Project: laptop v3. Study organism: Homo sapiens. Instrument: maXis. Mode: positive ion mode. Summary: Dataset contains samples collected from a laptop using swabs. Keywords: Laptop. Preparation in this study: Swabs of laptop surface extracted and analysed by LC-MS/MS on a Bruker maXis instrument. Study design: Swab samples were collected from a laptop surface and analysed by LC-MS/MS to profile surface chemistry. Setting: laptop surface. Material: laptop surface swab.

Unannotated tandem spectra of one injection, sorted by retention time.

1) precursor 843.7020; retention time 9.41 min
433.3430 100
226.9531 24
451.3560 19
434.3452 19
129.9883 19
840.6655 16
839.6701 15
158.9645 12
216.9235 11
841.6556 10

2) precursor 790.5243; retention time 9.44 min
757.0309 100
756.5272 73
757.5333 52
226.9527 21
758.0299 18
787.5803 12
758.5505 10
265.9620 10
744.8412 9
764.5219 9

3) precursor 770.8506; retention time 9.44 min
226.9531 100
158.9645 40
129.9865 18
485.3470 16
430.9185 15
262.2489 14
483.2815 14
265.9630 14
362.9288 14
485.2858 12

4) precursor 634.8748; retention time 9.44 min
226.9512 100
158.9640 73
631.9441 39
632.4530 31
589.7444 17
151.0817 16
197.9672 16
227.0030 15
457.6591 15
217.0396 14

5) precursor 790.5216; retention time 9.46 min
757.0310 100
756.5291 78
226.9531 25
757.5223 24
758.0366 18
265.9651 12
430.9092 11
362.9146 8
720.5612 7
664.0751 7

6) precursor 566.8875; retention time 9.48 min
226.9514 100
158.9640 78
310.3134 21
226.9777 16
203.7814 13
327.0615 13
252.9598 13
148.1436 12
299.3101 12
451.0851 12

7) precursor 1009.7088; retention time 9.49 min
226.9514 100
1009.7187 79
265.9635 30
158.9633 25
498.8981 24
362.9281 22
129.9869 18
431.9068 18
227.9604 17
430.9145 16

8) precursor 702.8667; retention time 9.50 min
226.9519 100
158.9649 83
362.9314 22
430.9091 17
265.9592 15
246.0963 12
380.7301 11
314.1513 11
159.9688 11
467.8139 11

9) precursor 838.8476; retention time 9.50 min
430.9157 100
226.9521 95
362.9261 72
566.8891 35
498.9036 29
702.8608 21
294.9361 19
757.0296 17
363.9309 13
265.9669 13

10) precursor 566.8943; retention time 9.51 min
226.9507 100
158.9635 87
282.2762 21
219.2158 16
565.3611 15
225.1378 15
270.9448 14
228.0353 13
90.9808 13
171.0730 12

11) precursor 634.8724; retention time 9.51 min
226.9514 100
158.9641 80
362.9434 24
265.9634 15
630.9538 14
283.2546 12
631.4395 12
282.9200 12
231.9224 11
298.2815 11

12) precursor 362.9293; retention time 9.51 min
226.9513 100
158.9656 51
361.2539 34
293.1182 27
361.2210 25
343.2234 24
90.9732 22
279.9510 22
305.2176 22
303.2336 21
